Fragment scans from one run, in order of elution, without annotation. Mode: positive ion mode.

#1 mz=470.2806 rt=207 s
80.0543; 0.08
89.0589; 1.00
90.0627; 0.06
102.0659; 0.05
117.0879; 0.05
131.0669; 0.08
133.0847; 0.80
134.0886; 0.09
144.0766; 0.17
166.0869; 0.21
177.1099; 0.63
188.1018; 0.27
199.1257; 0.10
210.1165; 0.33
221.1363; 0.22
222.1406; 0.05
232.1278; 0.19
233.1430; 0.06
243.1507; 0.05
254.1422; 0.19
276.1585; 0.05
283.1821; 0.06
298.1677; 0.10
353.2189; 0.05
439.2558; 0.06
450.2769; 0.14
450.7747; 0.24
458.7877; 0.20
459.2939; 0.19
459.7947; 0.07
461.2682; 0.35
461.7679; 0.24
462.2698; 0.07
470.2816; 0.07

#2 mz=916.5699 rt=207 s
89.0584; 0.43
109.0280; 0.03
133.0839; 0.31
134.0847; 0.04
177.1093; 0.14
179.1282; 0.03
194.0499; 0.03
204.1434; 0.03
213.0433; 0.03
219.0643; 0.04
223.1424; 0.03
225.9978; 0.04
243.1089; 0.04
277.0494; 0.03
366.0598; 0.03
397.2423; 0.03
399.9517; 0.04
440.2258; 0.03
456.2764; 0.03
474.0831; 0.03
517.2039; 0.05
528.2360; 0.04
540.2613; 0.03
550.2463; 0.04
607.6669; 0.03
624.2247; 0.04
677.9555; 0.03
716.1324; 0.03
727.2283; 0.04
810.9824; 0.03
846.2608; 0.03
846.8216; 0.03
899.5483; 0.10
900.5355; 0.07
914.4138; 0.05
916.5723; 1.00

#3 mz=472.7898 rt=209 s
80.0541; 0.19
87.0418; 0.10
89.0585; 0.73
90.0604; 0.08
102.0658; 0.14
117.0893; 0.05
124.0798; 0.20
131.0683; 0.07
133.0839; 1.00
134.0862; 0.09
140.0697; 0.05
144.0772; 0.12
149.0257; 0.05
155.0956; 0.23
166.0818; 0.05
177.1126; 0.72
188.1007; 0.08
199.1218; 0.13
203.0695; 0.05
210.1145; 0.05
217.1073; 0.05
221.1370; 0.27
232.1272; 0.05
243.1541; 0.14
249.0544; 0.04
265.1523; 0.05
309.2008; 0.05
453.2002; 0.04
459.2876; 0.07
461.2698; 0.05
461.7610; 0.06
462.7757; 0.04
465.7664; 0.04

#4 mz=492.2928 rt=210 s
80.0538; 0.06
87.0426; 0.05
89.0587; 1.00
102.0661; 0.09
124.0795; 0.06
131.0679; 0.06
133.0849; 0.62
134.0873; 0.08
144.0767; 0.10
155.0978; 0.06
166.0869; 0.08
177.1105; 0.59
188.1024; 0.12
193.0476; 0.20
199.1247; 0.12
210.1162; 0.23
221.1368; 0.30
232.1287; 0.16
243.1518; 0.08
254.1405; 0.15
276.1564; 0.13
309.1875; 0.09
437.2344; 0.07
472.2890; 0.18
472.7865; 0.10
475.2198; 0.09
480.7992; 0.14
481.3027; 0.13
481.8024; 0.09
483.2779; 0.47
483.7786; 0.26
484.2861; 0.08
489.3134; 0.05

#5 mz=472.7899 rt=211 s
80.0532; 0.10
87.0432; 0.06
89.0578; 0.90
90.0597; 0.12
102.0686; 0.14
120.0799; 0.04
124.0817; 0.08
131.0666; 0.08
133.0840; 1.00
149.0212; 0.09
155.0986; 0.48
168.1065; 0.05
174.0549; 0.05
175.0963; 0.05
177.1112; 0.46
180.1065; 0.06
199.1241; 0.12
208.1237; 0.08
221.1360; 0.35
236.9844; 0.04
237.0728; 0.08
263.1555; 0.05
265.1662; 0.12
271.0993; 0.06
281.1042; 0.05
296.1832; 0.04
299.1584; 0.05
302.6829; 0.04
340.1182; 0.04
353.2102; 0.04
399.1298; 0.04
410.8801; 0.05
419.2433; 0.04
470.1764; 0.05
470.3486; 0.05

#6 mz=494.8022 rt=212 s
80.0533; 0.18
87.0427; 0.04
88.0490; 0.04
89.0578; 0.99
102.0660; 0.18
103.0384; 0.06
107.0678; 0.05
111.0683; 0.06
117.0916; 0.05
124.0797; 0.17
131.0705; 0.13
133.0551; 0.04
133.0847; 1.00
134.0872; 0.09
146.0901; 0.14
155.0988; 0.38
156.0988; 0.04
164.1027; 0.06
168.1061; 0.19
177.1119; 0.96
178.1134; 0.05
191.1265; 0.05
193.0485; 0.13
194.0502; 0.08
199.1234; 0.18
210.1160; 0.05
218.1054; 0.04
221.1375; 0.41
232.1378; 0.06
237.0802; 0.07
239.1506; 0.05
243.1476; 0.08
265.1646; 0.13
309.1964; 0.06
311.1957; 0.05
491.7935; 0.08

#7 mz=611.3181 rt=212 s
196.1076; 0.08
212.1276; 0.06
242.1147; 0.19
243.1124; 0.04
254.1143; 0.13
259.1415; 0.13
260.1452; 0.09
271.1465; 0.04
298.1568; 0.07
313.0414; 0.05
316.1659; 0.14
330.1850; 0.09
353.1862; 0.05
354.1689; 0.05
359.2070; 0.08
365.1982; 0.05
381.1885; 0.05
399.2003; 0.18
400.1990; 0.05
409.1587; 0.05
410.1740; 0.08
427.1967; 0.23
466.2924; 0.04
467.2455; 0.05
470.2413; 0.11
498.2316; 0.08
512.2886; 0.07
513.2945; 0.06
540.2881; 0.05
565.3865; 0.05
583.3274; 0.18
584.3170; 0.06
586.7062; 0.04
609.3152; 0.04
609.3561; 0.05
611.3194; 1.00

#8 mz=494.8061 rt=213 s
87.0421; 0.04
89.0582; 0.92
91.0666; 0.06
102.0667; 0.07
111.0758; 0.08
124.0782; 0.10
133.0842; 1.00
135.0899; 0.05
146.0946; 0.07
155.0965; 0.21
165.0669; 0.07
166.0937; 0.05
168.1059; 0.06
175.1015; 0.05
177.1102; 0.46
195.0534; 0.04
195.1240; 0.04
199.1234; 0.20
221.1387; 0.25
222.1369; 0.04
239.1519; 0.06
247.0347; 0.05
255.0525; 0.05
265.1559; 0.07
274.1805; 0.04
293.1408; 0.04
389.2336; 0.04
464.8007; 0.06
477.1844; 0.07
492.3098; 0.04
492.7960; 0.05
493.3015; 0.04

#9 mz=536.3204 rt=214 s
89.0588; 0.76
102.0665; 0.09
131.0732; 0.08
133.0851; 1.00
144.0774; 0.08
149.0191; 0.09
166.0899; 0.06
177.1127; 0.58
188.1029; 0.13
193.0474; 0.40
199.1248; 0.05
210.1131; 0.11
221.1356; 0.27
232.1323; 0.10
237.0753; 0.16
254.1418; 0.12
276.1538; 0.09
298.1723; 0.08
305.1560; 0.05
516.3225; 0.13
516.8209; 0.07
517.3183; 0.09
519.2469; 0.12
520.2400; 0.06
524.8272; 0.31
525.3293; 0.20
525.8345; 0.11
527.3072; 0.33
527.8089; 0.26
528.3062; 0.07
533.3501; 0.08
533.8422; 0.08
536.3208; 0.29

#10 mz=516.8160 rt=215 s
80.0533; 0.07
87.0413; 0.10
89.0583; 0.66
102.0673; 0.11
115.0540; 0.05
124.0787; 0.19
133.0846; 1.00
146.0941; 0.17
152.1050; 0.04
155.0985; 0.32
166.0848; 0.06
168.1039; 0.09
175.1018; 0.04
177.1105; 0.81
178.1153; 0.05
193.0480; 0.39
199.1037; 0.05
199.1234; 0.14
201.1532; 0.04
221.0317; 0.08
221.1362; 0.35
222.1418; 0.04
234.0510; 0.04
234.1481; 0.05
243.1505; 0.12
340.0295; 0.05
372.2364; 0.04
506.3075; 0.04
513.7554; 0.05
514.2567; 0.04
515.2095; 0.04

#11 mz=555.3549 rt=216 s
80.0548; 0.09
87.0451; 0.06
89.0587; 1.00
124.0802; 0.07
133.0851; 0.91
134.0871; 0.07
144.0764; 0.12
146.0900; 0.06
155.0987; 0.13
166.0900; 0.11
175.0995; 0.07
177.1118; 0.46
210.1189; 0.06
221.1354; 0.24
232.1271; 0.19
243.1506; 0.12
254.1427; 0.18
274.1743; 0.07
283.1916; 0.09
295.6904; 0.13
296.1890; 0.06
298.1351; 0.06
317.7069; 0.06
383.7467; 0.06
397.2436; 0.09
494.3036; 0.06
538.3356; 0.12
538.8285; 0.17
546.8441; 0.73
547.3414; 0.47
547.8429; 0.12
548.3524; 0.06
549.3187; 0.27
549.8244; 0.14
553.3043; 0.08
555.3576; 0.54

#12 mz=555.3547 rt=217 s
87.0414; 0.05
89.0588; 0.59
117.0914; 0.05
124.0813; 0.07
131.0683; 0.05
133.0846; 1.00
134.0881; 0.09
144.0765; 0.06
166.0897; 0.07
175.0995; 0.06
177.1099; 0.51
188.1017; 0.15
199.1226; 0.07
210.1147; 0.13
221.1374; 0.23
232.1264; 0.12
243.1490; 0.14
252.1649; 0.05
265.1619; 0.24
274.1764; 0.06
276.1554; 0.13
283.1688; 0.05
295.6928; 0.05
298.1704; 0.05
353.2126; 0.07
525.3265; 0.05
538.3330; 0.15
538.8298; 0.12
539.3310; 0.06
546.8395; 0.72
547.3434; 0.35
547.8423; 0.18
549.3173; 0.40
549.8204; 0.14
550.3214; 0.07
555.3555; 0.41

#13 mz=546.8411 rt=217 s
80.0534; 0.06
87.0406; 0.04
89.0583; 0.70
102.0660; 0.09
103.0358; 0.05
124.0810; 0.14
131.0707; 0.05
133.0851; 1.00
134.0911; 0.11
144.0764; 0.11
155.0998; 0.08
164.1023; 0.06
166.0911; 0.09
175.0907; 0.05
177.1115; 0.54
178.1154; 0.10
188.0997; 0.04
199.1228; 0.18
210.1124; 0.06
221.1383; 0.26
229.0463; 0.05
243.1534; 0.17
244.1494; 0.04
252.1681; 0.08
254.1389; 0.04
265.1609; 0.16
274.1935; 0.04
287.1810; 0.04
309.1881; 0.10
353.2161; 0.05
359.0764; 0.05
450.1564; 0.05
538.3351; 0.05
538.8354; 0.05
545.2722; 0.04
546.8457; 0.12

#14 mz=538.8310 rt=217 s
87.0415; 0.10
89.0578; 0.75
91.0763; 0.05
102.0668; 0.16
131.0658; 0.07
133.0844; 1.00
134.0883; 0.13
142.0884; 0.10
149.0240; 0.05
155.0981; 0.15
159.1211; 0.05
168.1093; 0.05
172.1083; 0.04
172.8798; 0.05
175.0942; 0.07
177.1124; 0.58
191.1472; 0.05
193.0220; 0.04
193.0457; 0.10
198.0248; 0.05
199.1263; 0.15
219.1182; 0.06
221.1381; 0.21
243.1550; 0.13
254.1466; 0.05
265.1642; 0.07
273.0469; 0.04
283.1793; 0.06
297.1613; 0.04
365.1618; 0.04
384.7351; 0.05
479.2664; 0.07
484.0755; 0.06
521.2834; 0.06
531.8166; 0.05
537.3126; 0.05

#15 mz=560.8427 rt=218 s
80.0543; 0.05
87.0421; 0.21
89.0581; 0.88
90.0576; 0.07
95.0485; 0.04
102.0670; 0.14
103.0394; 0.04
117.0882; 0.09
124.0794; 0.20
133.0849; 1.00
134.0855; 0.11
149.0196; 0.05
155.0970; 0.09
166.0852; 0.04
175.0977; 0.05
177.1111; 0.55
178.1138; 0.10
179.1232; 0.04
188.1014; 0.09
193.0486; 0.18
195.1240; 0.04
199.1243; 0.22
221.1374; 0.25
232.1198; 0.04
237.0755; 0.09
243.1517; 0.14
265.1647; 0.07
276.1527; 0.05
309.1909; 0.05
445.0735; 0.05
527.2698; 0.04
549.3182; 0.11
549.8334; 0.11
554.3265; 0.05

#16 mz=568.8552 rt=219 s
87.0424; 0.24
89.0578; 1.00
124.0795; 0.10
131.0681; 0.07
133.0838; 0.76
155.0943; 0.05
161.1165; 0.04
166.0911; 0.05
175.0957; 0.11
177.1098; 0.47
199.1227; 0.09
219.1275; 0.07
221.1367; 0.42
222.1414; 0.05
230.1490; 0.07
243.1411; 0.05
252.1631; 0.07
254.1432; 0.04
265.1661; 0.16
282.1920; 0.05
287.1688; 0.06
296.1924; 0.05
297.1948; 0.05
309.1963; 0.10
327.2046; 0.05
344.2319; 0.05
353.2148; 0.08
441.2757; 0.05
447.1609; 0.05
502.8058; 0.05
560.2682; 0.05
560.3448; 0.08
560.8445; 0.09
567.3019; 0.14

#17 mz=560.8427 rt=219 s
87.0416; 0.12
89.0591; 0.91
103.0419; 0.05
103.0700; 0.06
117.0890; 0.05
124.0814; 0.06
131.0683; 0.04
133.0842; 1.00
134.0884; 0.05
143.0394; 0.04
155.1011; 0.08
161.1219; 0.04
166.0887; 0.07
177.1108; 0.81
193.0480; 0.21
199.1217; 0.20
221.1374; 0.36
232.1282; 0.04
237.0747; 0.18
237.0985; 0.05
265.1615; 0.19
309.1927; 0.05
331.1992; 0.04
353.2186; 0.06
415.2550; 0.06
549.8365; 0.05
557.8377; 0.09
560.8359; 0.06

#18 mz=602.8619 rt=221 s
80.0530; 0.06
87.0411; 0.08
89.0581; 0.74
90.0630; 0.05
131.0691; 0.07
133.0850; 1.00
144.0746; 0.16
155.0979; 0.05
164.1051; 0.07
166.0904; 0.10
175.0984; 0.07
177.0876; 0.05
177.1124; 0.66
178.1135; 0.07
188.1015; 0.09
193.0506; 0.06
199.1231; 0.07
210.1167; 0.09
221.1365; 0.14
232.1284; 0.09
254.1435; 0.07
265.1638; 0.15
583.8629; 0.07
590.8694; 0.22
591.3215; 0.07
591.3713; 0.17
591.8667; 0.07
593.3423; 0.32
593.8577; 0.15
599.3787; 0.17
599.8878; 0.18
600.3837; 0.12
600.8773; 0.11
601.3253; 0.12
602.8591; 0.06

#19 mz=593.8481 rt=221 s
89.0583; 1.00
90.0611; 0.13
102.0671; 0.09
117.0876; 0.12
124.0809; 0.09
132.0755; 0.04
133.0846; 0.94
142.0924; 0.04
146.0934; 0.09
155.0999; 0.15
166.0847; 0.04
175.1010; 0.04
177.1102; 0.32
193.0482; 0.07
199.1267; 0.22
210.1149; 0.08
221.1371; 0.17
230.1498; 0.04
239.1422; 0.04
243.1545; 0.09
254.1479; 0.09
265.1604; 0.09
295.6879; 0.05
397.2485; 0.08
450.2041; 0.04
459.2932; 0.08
582.3489; 0.07
582.8595; 0.05
590.8754; 0.13
591.3190; 0.05
591.3723; 0.15
592.2686; 0.05

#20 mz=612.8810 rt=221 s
87.0422; 0.15
89.0586; 0.74
90.0608; 0.07
124.0782; 0.11
131.0723; 0.07
133.0846; 1.00
144.0780; 0.15
146.0919; 0.11
175.0932; 0.15
177.1084; 0.64
194.0812; 0.09
211.1195; 0.08
221.1371; 0.34
230.1449; 0.08
243.1499; 0.21
254.1404; 0.08
265.1648; 0.13
285.1581; 0.07
295.6884; 0.13
301.1521; 0.21
339.7175; 0.08
343.1645; 0.21
344.1693; 0.50
345.1752; 0.12
394.1707; 0.08
405.7504; 0.08
468.2465; 0.79
469.2585; 0.23
593.3304; 0.50
594.3434; 0.20
595.3486; 0.08
601.3050; 0.08
604.3701; 0.15
611.2844; 0.09
611.3415; 0.77
612.8776; 0.18

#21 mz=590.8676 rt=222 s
80.0566; 0.07
87.0416; 0.12
89.0586; 0.82
90.0626; 0.08
103.0358; 0.14
133.0839; 1.00
134.0883; 0.10
155.0695; 0.09
155.1006; 0.23
158.1444; 0.11
166.0869; 0.12
175.0991; 0.15
177.1115; 0.83
188.1035; 0.12
199.1287; 0.14
205.0608; 0.07
221.1379; 0.15
243.1491; 0.25
252.1680; 0.15
265.1657; 0.21
274.1786; 0.07
295.6944; 0.13
309.1656; 0.07
344.1753; 0.09
353.2151; 0.15
361.1756; 0.07
379.7198; 0.08
485.3010; 0.19
551.2990; 0.07
579.7934; 0.07
582.3618; 0.09
582.8594; 0.07
588.3491; 0.07
589.3234; 0.14
590.8699; 0.12

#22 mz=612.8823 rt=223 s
89.0575; 0.92
124.0792; 0.11
133.0833; 1.00
134.0889; 0.15
144.0771; 0.07
177.1105; 0.58
199.1238; 0.37
210.1182; 0.22
221.1385; 0.24
230.1647; 0.07
232.1213; 0.08
243.1556; 0.13
265.1657; 0.14
270.1349; 0.13
273.1148; 0.09
285.1555; 0.26
287.1765; 0.09
295.6901; 0.12
340.2221; 0.09
343.1626; 0.12
344.1710; 0.34
345.1711; 0.11
397.2387; 0.12
449.7796; 0.07
468.2449; 0.69
469.2582; 0.13
470.2784; 0.10
498.1445; 0.07
593.3373; 0.50
594.3362; 0.28
595.3301; 0.07
604.3585; 0.10
604.8652; 0.15
610.3442; 0.09
611.3439; 0.85
612.8847; 0.25

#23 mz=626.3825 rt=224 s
87.0421; 0.05
89.0586; 0.14
133.0850; 0.27
177.1109; 0.22
188.1053; 0.05
193.0489; 0.05
199.1250; 0.08
221.1361; 0.10
245.9342; 0.05
265.1666; 0.05
274.9301; 0.04
289.9471; 0.04
413.9785; 0.06
478.9903; 0.04
541.0086; 0.13
559.0227; 0.05
623.0324; 1.00
623.8835; 0.09
624.0340; 0.33
624.3636; 0.11

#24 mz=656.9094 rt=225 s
87.0417; 0.24
89.0583; 0.97
109.0624; 0.19
113.0629; 0.14
131.0728; 0.12
133.0844; 1.00
134.0862; 0.10
166.0875; 0.20
176.1044; 0.14
177.1098; 0.39
178.1172; 0.12
188.0996; 0.13
191.0959; 0.10
199.1226; 0.22
204.0724; 0.10
206.1075; 0.12
212.1332; 0.13
221.1277; 0.15
243.1465; 0.24
254.1414; 0.15
265.1642; 0.10
295.6855; 0.24
309.1869; 0.13
326.2204; 0.14
419.1889; 0.14
447.2846; 0.14
459.2701; 0.14
463.2669; 0.10
523.2863; 0.10
540.3161; 0.12
648.3970; 0.15
649.4018; 0.10
653.8105; 0.10
653.8904; 0.19
655.3447; 0.10
656.9100; 0.32

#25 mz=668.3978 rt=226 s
80.0532; 0.07
87.0438; 0.17
89.0579; 0.57
124.0788; 0.17
133.0846; 1.00
144.0763; 0.13
149.0224; 0.15
166.0886; 0.08
169.1190; 0.07
175.0937; 0.13
177.1114; 0.58
193.0479; 0.61
210.9061; 0.06
221.0796; 0.06
221.1402; 0.22
233.1413; 0.07
237.0768; 0.31
243.1558; 0.07
265.1572; 0.10
298.1714; 0.08
323.1683; 0.06
345.1877; 0.06
613.3694; 0.06
633.3168; 0.07
651.3276; 0.25
656.9026; 0.58
657.4085; 0.40
657.9113; 0.14
659.3882; 0.26
659.8829; 0.17
665.4203; 0.87
665.9269; 0.58
666.4223; 0.15
668.4014; 0.40

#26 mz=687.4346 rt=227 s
87.0396; 0.20
89.0590; 0.39
102.0656; 0.29
111.0793; 0.13
117.0935; 0.10
122.0633; 0.09
124.0765; 0.13
133.0842; 0.92
144.0741; 0.09
155.0982; 0.11
156.0114; 0.12
177.1118; 0.57
178.1139; 0.14
221.1417; 0.11
254.1407; 0.09
284.1717; 0.08
295.6841; 0.10
301.1306; 0.08
344.2281; 0.10
361.1734; 0.08
363.1896; 0.10
365.1847; 0.08
375.1834; 0.09
398.2515; 0.08
437.0016; 0.08
445.2099; 0.08
656.9090; 0.09
669.0380; 0.08
678.9205; 0.73
679.4211; 0.41
679.9307; 0.29
681.4172; 0.26
681.9063; 0.12
682.4064; 0.09
684.3952; 0.11
687.4307; 1.00

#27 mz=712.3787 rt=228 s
89.0586; 1.00
102.0638; 0.11
124.0773; 0.12
133.0866; 0.47
149.0234; 0.17
177.1104; 0.32
189.0381; 0.11
193.0470; 0.73
216.0469; 0.10
237.0750; 0.80
241.1664; 0.11
267.1707; 0.14
287.1671; 0.15
291.1958; 0.18
298.1883; 0.15
325.1183; 0.14
327.2083; 0.12
415.2577; 0.11
481.2606; 0.13
595.3457; 0.18
625.8853; 0.14
655.8735; 0.11
692.9328; 0.18
695.3473; 0.29
700.9356; 0.39
701.4108; 0.20
701.4553; 0.29
701.9259; 0.13
703.4254; 0.11
703.9158; 0.11
709.2406; 0.13
709.4440; 0.41
709.9533; 0.64
710.4484; 0.41
710.6402; 0.11
712.3722; 0.63

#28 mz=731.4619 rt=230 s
87.0403; 0.10
89.0594; 0.27
111.0728; 0.11
117.0890; 0.10
124.0763; 0.14
131.0690; 0.20
133.0874; 0.40
134.0877; 0.17
139.0708; 0.10
155.0938; 0.10
166.0859; 0.21
177.1078; 0.38
194.1176; 0.10
213.0872; 0.10
215.1753; 0.11
252.1681; 0.10
279.0622; 0.13
280.1478; 0.11
305.1871; 0.14
331.7173; 0.15
339.7294; 0.11
345.1652; 0.11
359.0809; 0.15
363.2325; 0.11
365.1656; 0.11
395.1529; 0.11
398.1399; 0.10
409.1691; 0.17
485.1996; 0.10
523.7832; 0.14
654.3113; 0.10
705.0319; 0.10
722.9454; 0.15
723.4528; 0.27
725.4097; 0.11
731.4633; 1.00

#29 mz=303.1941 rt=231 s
99.0772; 0.04
115.0741; 0.05
117.0717; 0.05
131.0831; 0.16
133.0984; 0.05
134.1067; 0.05
143.0849; 0.18
145.1003; 0.11
149.1300; 0.04
151.0751; 0.05
157.1021; 0.08
159.1162; 0.17
183.1121; 0.06
199.1472; 0.27
200.1513; 0.04
211.1520; 0.06
213.1561; 0.04
227.1435; 0.15
229.1985; 0.07
235.9608; 0.04
239.1776; 0.23
240.1808; 0.10
243.1372; 0.07
245.1503; 0.11
249.1600; 0.06
257.1599; 0.06
257.1883; 0.61
258.1927; 0.09
267.1743; 0.11
270.1170; 0.04
275.1624; 0.04
275.1980; 0.07
285.1819; 0.52
286.1859; 0.10
301.1599; 0.05
303.1906; 1.00

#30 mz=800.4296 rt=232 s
89.0578; 0.12
133.0838; 0.11
149.0188; 0.12
155.0613; 0.07
156.0690; 0.07
159.1136; 0.07
177.1134; 0.15
193.0480; 1.00
194.0516; 0.22
196.0750; 0.07
199.1506; 0.07
237.0731; 0.54
279.0279; 0.07
281.0740; 0.07
323.1147; 0.07
323.1505; 0.07
326.1651; 0.08
334.1497; 0.07
347.1639; 0.07
349.1300; 0.07
376.0545; 0.08
381.2014; 0.07
396.1654; 0.07
399.1857; 0.07
445.2195; 0.07
477.0588; 0.07
496.6000; 0.07
504.5710; 0.09
545.5289; 0.07
557.6818; 0.07
613.7397; 0.09
757.2623; 0.08
783.4107; 0.09
784.3901; 0.09
798.4329; 0.08
800.4391; 0.71

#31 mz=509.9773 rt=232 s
80.0553; 0.21
89.0593; 0.92
107.0450; 0.09
124.0748; 0.19
133.0846; 1.00
144.0755; 0.09
146.0923; 0.19
155.1007; 0.18
166.0882; 0.26
173.1252; 0.11
177.1114; 0.70
178.1215; 0.09
188.1029; 0.14
197.1216; 0.12
199.1610; 0.11
221.1371; 0.53
232.1309; 0.30
234.1458; 0.11
253.1904; 0.10
256.8320; 0.09
265.1672; 0.22
270.8336; 0.15
290.0952; 0.12
291.1980; 0.10
309.1884; 0.10
354.2066; 0.11
415.2569; 0.16
418.8948; 0.10
442.2933; 0.09
455.2994; 0.10
479.2869; 0.12
505.9615; 0.10
508.2876; 0.15

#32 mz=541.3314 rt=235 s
89.0576; 1.00
102.0661; 0.39
117.0716; 0.15
123.0817; 0.11
124.0808; 0.20
133.0847; 0.91
134.0906; 0.10
142.0917; 0.10
144.0781; 0.11
146.0939; 0.31
147.1171; 0.11
164.1022; 0.13
166.0898; 0.19
173.0753; 0.12
177.1097; 0.40
190.0950; 0.11
195.1512; 0.11
199.1222; 0.12
210.1154; 0.21
215.1214; 0.28
221.1407; 0.22
222.1458; 0.11
230.1171; 0.11
243.1456; 0.12
261.1213; 0.12
265.1529; 0.11
309.1894; 0.13
328.6503; 0.14
350.0799; 0.13
353.2047; 0.10
393.2043; 0.11
424.1172; 0.10
481.2510; 0.12
493.9969; 0.10
529.7867; 0.11
533.9918; 0.12

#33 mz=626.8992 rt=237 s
89.0579; 0.13
114.0211; 0.11
133.0872; 0.12
144.0722; 0.14
177.1136; 0.15
180.1028; 0.11
196.1003; 0.10
199.1237; 0.16
221.1369; 0.15
225.1522; 0.09
243.1442; 0.12
271.9356; 0.15
274.9325; 0.14
295.6897; 0.13
303.1692; 0.34
311.0304; 0.10
316.1398; 0.14
327.1257; 0.13
329.1225; 0.12
331.9560; 0.10
333.9544; 0.10
337.1594; 0.10
343.1654; 0.15
392.9721; 0.09
468.2476; 0.10
470.2703; 0.14
477.9919; 0.11
486.2575; 0.11
590.8542; 0.14
591.3115; 0.09
593.3292; 0.23
594.3365; 0.14
622.0283; 0.16
623.0356; 0.38
624.0331; 1.00
625.0303; 0.17

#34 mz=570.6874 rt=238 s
89.0584; 0.86
102.0664; 0.11
124.0764; 0.16
133.0853; 1.00
134.0895; 0.11
142.0885; 0.13
146.0966; 0.15
150.0625; 0.12
155.0997; 0.13
177.1056; 0.30
181.0989; 0.11
194.0828; 0.13
211.1091; 0.11
221.1434; 0.18
224.1614; 0.10
231.1174; 0.10
232.1302; 0.10
248.0703; 0.11
279.7169; 0.12
305.1831; 0.10
309.1884; 0.11
342.1872; 0.10
376.1823; 0.10
408.2562; 0.14
425.2251; 0.11
489.3811; 0.12
508.2826; 0.11
509.1975; 0.14
525.6621; 0.14
527.9758; 0.12
548.2984; 0.11
557.7917; 0.11
564.9661; 0.11
567.7479; 0.11
568.6751; 0.12
569.1452; 0.11

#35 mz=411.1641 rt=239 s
131.0850; 0.14
149.0895; 0.09
153.0913; 0.09
199.1291; 0.15
200.1338; 0.11
207.1342; 0.10
213.0370; 0.11
217.0307; 0.13
221.1383; 0.09
223.1377; 0.11
231.0938; 0.09
258.1292; 0.08
259.0270; 0.08
265.0767; 0.15
269.0723; 0.09
273.0212; 0.10
273.0405; 0.09
289.9441; 0.11
293.1799; 0.08
299.1063; 0.08
305.1831; 0.12
307.0497; 0.09
326.1089; 0.15
341.2429; 0.10
343.1628; 0.13
351.1202; 0.10
351.2083; 0.10
353.1669; 0.16
359.1694; 0.12
369.9420; 0.09
375.1962; 0.09
376.1961; 0.09
392.3406; 0.09
409.2232; 0.14
409.2563; 0.22
411.1615; 1.00

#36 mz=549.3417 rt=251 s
80.0585; 0.04
149.0838; 0.04
155.0699; 0.06
155.0981; 0.05
175.0909; 0.05
190.1170; 0.07
203.1417; 0.05
226.1454; 0.07
227.1527; 0.04
261.1103; 0.05
264.1139; 0.04
264.2690; 0.05
271.1352; 0.08
285.1550; 0.05
299.1725; 0.57
300.1821; 0.70
301.1858; 0.14
305.1521; 0.04
307.2491; 0.05
309.1360; 0.11
351.6929; 0.04
371.2504; 0.05
402.0561; 0.05
415.1492; 0.05
417.1385; 0.06
424.2578; 0.08
425.2568; 0.07
425.3131; 0.05
426.2844; 0.10
493.1407; 0.04
508.0869; 0.04
534.2490; 0.04
546.3496; 0.09
547.1837; 0.05
547.3569; 0.23
549.3478; 1.00

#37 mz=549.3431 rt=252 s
87.0431; 0.06
166.0880; 0.04
225.1355; 0.04
227.1561; 0.05
241.1736; 0.05
271.1500; 0.04
285.1599; 0.06
299.1735; 0.57
300.1822; 1.00
301.1834; 0.23
302.1888; 0.09
375.2106; 0.04
424.2633; 0.12
425.2622; 0.10
426.2699; 0.07
451.2546; 0.05
546.3458; 0.05
547.3181; 0.05
547.3687; 0.25
549.3452; 0.75

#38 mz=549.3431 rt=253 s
80.0553; 0.04
199.1220; 0.04
211.1234; 0.05
225.1356; 0.05
226.1445; 0.09
241.1605; 0.07
271.1405; 0.06
285.1590; 0.04
299.1224; 0.04
299.1732; 0.63
300.1811; 1.00
301.1857; 0.15
424.2542; 0.07
425.2636; 0.16
540.3447; 0.06
547.3525; 0.29
549.3462; 0.73

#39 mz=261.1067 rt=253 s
88.0764; 0.08
107.0876; 0.06
123.1072; 0.08
137.0928; 0.06
139.0675; 0.05
142.1250; 0.07
149.0231; 0.07
159.0790; 0.06
177.0042; 0.10
204.9770; 0.09
216.9617; 0.07
224.0759; 0.07
227.0255; 0.08
237.0821; 0.08
239.0301; 0.08
240.9942; 0.07
257.1894; 0.14
261.1070; 1.00

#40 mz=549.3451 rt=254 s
133.0784; 0.04
144.0730; 0.04
151.1239; 0.05
153.0860; 0.04
198.1172; 0.07
215.1369; 0.04
227.1503; 0.05
241.1632; 0.06
256.9276; 0.04
271.1416; 0.13
285.1582; 0.05
287.1735; 0.04
299.1732; 0.53
300.1802; 0.96
301.1869; 0.10
302.1902; 0.04
424.2581; 0.14
425.2658; 0.11
426.2638; 0.08
547.3595; 0.15
549.3445; 1.00

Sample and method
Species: Homo sapiens
Acquired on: maXis
Study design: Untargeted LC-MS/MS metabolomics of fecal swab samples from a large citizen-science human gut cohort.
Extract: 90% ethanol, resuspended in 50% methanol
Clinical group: unhealthy (not otherwise specified)
Material: feces
Project: AmericanGut3K dataset
MassIVE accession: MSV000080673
